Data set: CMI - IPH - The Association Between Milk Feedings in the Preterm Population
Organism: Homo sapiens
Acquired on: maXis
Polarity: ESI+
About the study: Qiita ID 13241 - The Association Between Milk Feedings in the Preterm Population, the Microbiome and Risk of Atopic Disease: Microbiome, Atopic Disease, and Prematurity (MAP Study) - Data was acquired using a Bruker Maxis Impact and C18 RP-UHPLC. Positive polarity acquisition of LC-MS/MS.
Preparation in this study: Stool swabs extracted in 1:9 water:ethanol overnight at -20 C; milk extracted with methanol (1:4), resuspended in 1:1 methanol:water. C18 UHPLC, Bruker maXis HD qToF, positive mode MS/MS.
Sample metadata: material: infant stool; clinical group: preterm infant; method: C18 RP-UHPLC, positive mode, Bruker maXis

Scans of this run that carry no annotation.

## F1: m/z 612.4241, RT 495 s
#mz  Relative intensity
117.0931  49
123.0445  52
181.0845  47
209.0791  33
237.1135  53
269.1442  36
337.1133  49
563.3870  30
609.4183  33
612.4235  999

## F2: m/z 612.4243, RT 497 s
#mz  Relative intensity
123.0429  111
181.0876  41
195.1016  34
197.0801  46
209.0834  36
269.1393  51
295.1560  42
315.1007  60
447.2977  37
612.4232  999

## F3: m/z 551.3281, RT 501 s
#mz  Relative intensity
123.0429  19
449.2582  124
450.2614  42
451.2725  61
477.2530  98
478.2567  36
495.2650  56
496.2695  18
549.3148  28
551.3284  999

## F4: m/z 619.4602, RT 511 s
#mz  Relative intensity
331.9590  106
393.9764  172
413.9836  112
415.9774  135
455.9945  220
476.0018  211
477.9968  375
540.0148  999
541.0148  82
558.0263  334

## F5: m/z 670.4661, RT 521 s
#mz  Relative intensity
117.0931  29
123.0428  28
137.0597  24
175.1351  23
237.1136  19
255.1227  25
447.3011  27
505.3441  30
667.4540  22
670.4669  999

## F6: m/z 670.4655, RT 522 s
#mz  Relative intensity
117.0927  30
123.0435  24
137.0592  32
195.0990  25
197.0833  23
311.1500  20
389.2557  26
447.3007  21
563.3853  21
670.4648  999

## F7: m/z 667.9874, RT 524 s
#mz  Relative intensity
117.0922  447
123.0435  301
137.0589  400
365.1417  346
389.2584  422
401.2941  348
407.2056  258
447.2990  491
665.4483  999
666.4546  344

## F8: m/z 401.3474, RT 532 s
#mz  Relative intensity
95.0871  141
109.1032  131
123.1181  116
145.1040  130
159.1186  189
163.1131  137
175.1137  201
383.3345  331
384.3353  125
401.3472  999

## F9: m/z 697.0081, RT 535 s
#mz  Relative intensity
117.0923  899
123.0425  856
181.0856  999
195.0999  927
233.1771  806
251.1281  912
267.1234  887
389.2506  803
505.3397  794
563.3878  881

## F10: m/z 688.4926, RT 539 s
#mz  Relative intensity
115.0773  806
123.0432  999
137.0584  583
175.1332  329
181.0850  394
197.0809  492
255.1223  336
329.1619  422
387.2436  442
389.2560  374

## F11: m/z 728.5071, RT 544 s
#mz  Relative intensity
117.0908  22
123.0428  35
137.0589  18
175.1344  27
389.2567  27
447.2995  32
505.3444  33
679.4661  18
724.9774  19
728.5068  999

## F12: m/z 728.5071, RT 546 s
#mz  Relative intensity
117.0927  25
123.0425  22
137.0588  18
233.1774  19
389.2541  32
447.2985  22
505.3418  29
563.3857  24
621.4235  20
728.5061  999

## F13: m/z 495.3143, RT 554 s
#mz  Relative intensity
97.0657  146
123.0422  166
123.0803  122
181.0853  166
197.0817  111
207.1026  108
209.0788  177
237.1127  105
279.1229  107
495.3133  999

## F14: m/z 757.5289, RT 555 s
#mz  Relative intensity
117.0918  30
123.0420  26
175.1333  33
389.2537  31
447.2972  31
505.3430  33
563.3804  24
621.4285  23
679.4681  24
757.5276  999

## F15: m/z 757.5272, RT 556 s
#mz  Relative intensity
117.0908  14
175.1340  21
186.1254  20
389.2556  36
447.2965  32
505.3384  21
563.3842  22
621.4276  22
679.4620  20
757.5275  999

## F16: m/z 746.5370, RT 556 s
#mz  Relative intensity
115.0775  478
117.0921  999
175.1342  576
331.2132  455
389.2549  784
447.2982  873
505.3391  751
563.3811  525
621.4240  455
679.4675  657

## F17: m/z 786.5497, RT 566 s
#mz  Relative intensity
117.0922  26
175.1332  21
389.2568  27
447.2965  40
505.3389  30
563.3813  23
621.4240  26
679.4672  22
737.5090  20
786.5473  999

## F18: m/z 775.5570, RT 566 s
#mz  Relative intensity
115.0764  473
117.0918  999
175.1342  965
233.1778  502
389.2551  890
447.2968  915
505.3415  829
563.3831  605
621.4263  584
679.4669  593

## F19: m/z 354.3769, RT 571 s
#mz  Relative intensity
88.0767  24
97.1029  11
102.0926  21
109.1012  11
121.1015  13
144.1395  11
193.0858  11
284.2980  443
285.3018  103
354.3766  999

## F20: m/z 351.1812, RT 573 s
#mz  Relative intensity
123.0433  172
193.0876  161
209.0776  134
235.0940  123
235.1332  131
284.2979  999
285.3010  180
293.1387  183
349.2041  236
351.1804  239

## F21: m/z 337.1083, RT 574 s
#mz  Relative intensity
72.0822  383
111.0829  356
123.0438  296
123.1175  269
142.1234  302
209.0768  306
279.1211  316
284.2972  283
335.1877  508
337.1092  999

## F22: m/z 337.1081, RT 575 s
#mz  Relative intensity
72.0817  310
97.0663  341
109.1038  297
123.0788  285
209.0791  500
277.1437  300
279.1570  316
335.1464  283
335.2233  360
337.1082  999

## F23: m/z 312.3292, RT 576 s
#mz  Relative intensity
105.0338  152
123.0430  59
123.0818  58
149.0624  200
150.0645  76
181.0864  132
183.0627  62
195.0991  68
310.3140  242
312.3293  999

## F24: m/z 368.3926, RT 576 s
#mz  Relative intensity
85.1029  97
95.0877  106
123.0425  161
199.9655  175
209.0807  223
237.1107  258
284.2976  999
285.3016  216
366.1426  197
366.3767  154

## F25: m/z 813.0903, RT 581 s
#mz  Relative intensity
117.0916  843
175.1347  847
186.1242  578
389.2549  910
447.2995  900
505.3421  999
563.3818  767
621.4250  791
679.4653  800
737.5090  677

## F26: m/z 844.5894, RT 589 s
#mz  Relative intensity
117.0915  29
175.1337  29
389.2551  26
447.2968  43
505.3397  37
563.3804  32
621.4243  36
679.4669  38
737.5119  27
844.5894  999

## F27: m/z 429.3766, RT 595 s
#mz  Relative intensity
123.0423  87
149.0973  127
163.1118  170
165.0923  999
166.0944  94
175.1123  72
177.0918  211
191.1079  168
205.1233  147
429.3781  116

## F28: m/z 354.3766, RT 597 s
#mz  Relative intensity
86.0977  130
95.0876  59
97.1029  64
109.1037  93
135.1190  66
223.0957  106
284.2970  257
285.3013  60
352.3601  999
354.3755  823

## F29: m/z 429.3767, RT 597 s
#mz  Relative intensity
123.0804  88
137.0964  81
149.0978  158
163.1135  160
165.0921  999
177.0912  180
191.1075  181
205.1246  186
219.1395  104
429.3735  129

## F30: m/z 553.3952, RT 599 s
#mz  Relative intensity
123.0421  62
181.0852  43
209.0786  35
237.1106  34
263.2000  61
313.1829  999
314.1861  199
315.1815  70
550.6373  31
553.3942  404

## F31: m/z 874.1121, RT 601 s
#mz  Relative intensity
117.0923  35
389.2546  37
447.2949  40
505.3377  37
563.3821  38
621.4219  36
679.4636  35
795.5527  35
872.6038  111
874.1116  999

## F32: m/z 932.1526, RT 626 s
#mz  Relative intensity
389.2535  48
447.2943  46
505.3416  47
563.3815  55
621.4230  57
679.4677  66
737.5082  60
795.5484  47
930.6420  62
932.1531  999

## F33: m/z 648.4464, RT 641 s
#mz  Relative intensity
123.0415  71
181.0845  61
255.1224  66
380.2496  70
409.2670  63
447.2953  67
467.3141  66
505.3371  67
563.3810  66
648.4440  999

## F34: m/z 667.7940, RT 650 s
#mz  Relative intensity
123.0421  82
137.0576  58
389.2525  67
447.2986  55
467.3120  52
496.3355  61
505.3358  55
563.3785  52
665.5349  69
667.7928  999

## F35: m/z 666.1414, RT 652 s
#mz  Relative intensity
123.0427  999
380.2471  577
389.2563  711
409.2685  711
438.2897  791
438.7949  573
447.2968  841
505.3405  858
563.3829  754
621.4221  896

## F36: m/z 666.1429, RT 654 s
#mz  Relative intensity
181.0824  679
195.0997  689
389.2526  846
409.2707  804
438.2904  652
447.2940  999
467.3123  639
505.3365  863
563.3791  748
621.4299  707

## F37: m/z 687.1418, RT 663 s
#mz  Relative intensity
123.0422  92
197.0788  50
255.1221  54
329.1600  51
438.2922  61
447.2992  54
563.3832  53
679.4674  61
685.4426  394
687.1411  999

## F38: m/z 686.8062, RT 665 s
#mz  Relative intensity
123.0428  70
137.0571  43
329.1586  44
389.2542  43
409.2702  64
447.2955  61
467.3120  46
679.4643  46
683.5295  43
686.8069  999

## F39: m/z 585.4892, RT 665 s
#mz  Relative intensity
123.0422  148
137.0594  79
181.0840  86
209.0812  71
253.1071  64
255.1204  82
303.2319  81
325.1665  68
329.1614  74
585.4896  999

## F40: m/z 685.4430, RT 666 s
#mz  Relative intensity
123.0427  27
389.2531  20
409.2680  24
447.2963  26
467.3158  28
563.3821  21
621.4258  21
679.4617  18
683.5262  35
685.4418  999

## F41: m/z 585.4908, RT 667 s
#mz  Relative intensity
123.0423  445
137.0590  185
181.0860  188
183.0644  108
209.0794  128
223.0964  113
237.1125  125
267.1229  112
329.1568  120
585.4887  999

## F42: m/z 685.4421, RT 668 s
#mz  Relative intensity
181.0835  15
255.1232  16
389.2545  19
438.2911  20
447.2957  23
467.3108  20
505.3391  19
621.4250  19
679.4651  18
685.4427  999

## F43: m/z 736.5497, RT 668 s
#mz  Relative intensity
74.0974  999
123.0420  127
137.0595  73
181.0841  117
209.0793  95
211.0954  101
255.1234  66
265.1059  64
295.1518  74
397.1879  64

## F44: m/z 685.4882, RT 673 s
#mz  Relative intensity
123.0427  999
193.0859  646
195.1004  661
209.0805  639
237.1107  807
255.1215  874
380.2485  764
389.2521  821
438.2957  720
621.4253  696

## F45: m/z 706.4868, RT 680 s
#mz  Relative intensity
123.0426  56
181.0844  57
255.1211  49
389.2541  44
409.2690  45
447.2981  44
467.3108  46
496.3351  51
505.3385  47
706.4875  999

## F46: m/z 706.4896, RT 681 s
#mz  Relative intensity
137.0585  33
181.0837  38
197.0794  36
365.1393  36
438.2898  39
447.2956  32
467.3127  51
505.3379  36
679.4671  36
706.4877  999

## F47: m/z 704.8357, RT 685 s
#mz  Relative intensity
123.0426  999
255.1201  610
365.1397  679
389.2563  598
409.2700  639
438.2916  688
447.2970  537
467.3127  562
563.3817  535
679.4640  581

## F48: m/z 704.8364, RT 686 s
#mz  Relative intensity
123.0423  999
255.1235  966
389.2552  899
409.2675  907
438.2905  822
447.2966  945
467.3097  820
496.3344  849
505.3393  914
621.4203  856

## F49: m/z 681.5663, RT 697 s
#mz  Relative intensity
123.0428  76
137.0573  41
197.0821  34
209.0796  41
211.0935  34
223.0949  30
237.1108  42
337.1100  36
365.1382  59
681.5685  999

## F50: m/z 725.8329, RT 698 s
#mz  Relative intensity
123.0425  72
137.0573  50
181.0822  46
389.2529  38
409.2662  49
438.2918  70
496.3316  48
554.3776  36
679.4664  39
725.8340  999

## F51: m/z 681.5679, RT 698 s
#mz  Relative intensity
123.0413  75
137.0582  40
181.0840  41
193.0854  42
197.0810  50
211.0954  32
223.0939  41
237.1094  32
255.1211  50
681.5671  999

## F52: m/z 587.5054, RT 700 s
#mz  Relative intensity
123.0424  156
137.0592  88
181.0842  130
195.0990  90
197.0788  95
211.0958  81
255.1214  72
295.1548  69
305.2473  89
587.5052  999

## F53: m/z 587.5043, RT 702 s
#mz  Relative intensity
123.0428  171
137.0571  85
181.0843  140
197.0800  90
209.0797  108
255.1211  88
267.1222  72
305.2443  96
329.1575  85
587.5035  999

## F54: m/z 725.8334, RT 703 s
#mz  Relative intensity
123.0418  27
380.2481  27
409.2705  25
438.2886  36
447.2941  26
496.3316  42
496.8310  29
505.3354  25
679.4620  32
725.8340  999

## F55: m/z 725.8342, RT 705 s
#mz  Relative intensity
123.0420  36
255.1209  33
351.2290  25
380.2488  28
389.2541  27
409.2676  46
438.2879  39
467.3097  33
496.3334  30
725.8338  999

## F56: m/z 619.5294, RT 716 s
#mz  Relative intensity
123.0425  54
181.0847  37
195.0996  53
209.0800  59
255.1217  54
477.9886  35
540.0048  86
616.5330  42
617.5233  49
619.5289  999

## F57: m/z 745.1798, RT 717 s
#mz  Relative intensity
123.0423  46
137.0566  45
181.0843  46
197.0781  46
255.1201  51
329.1557  42
389.2500  45
409.2643  45
467.3096  63
745.1789  999

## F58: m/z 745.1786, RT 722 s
#mz  Relative intensity
123.0424  52
137.0569  47
181.0844  43
197.0775  35
209.0791  37
237.1120  49
255.1211  35
409.2695  47
467.3087  35
745.1786  999
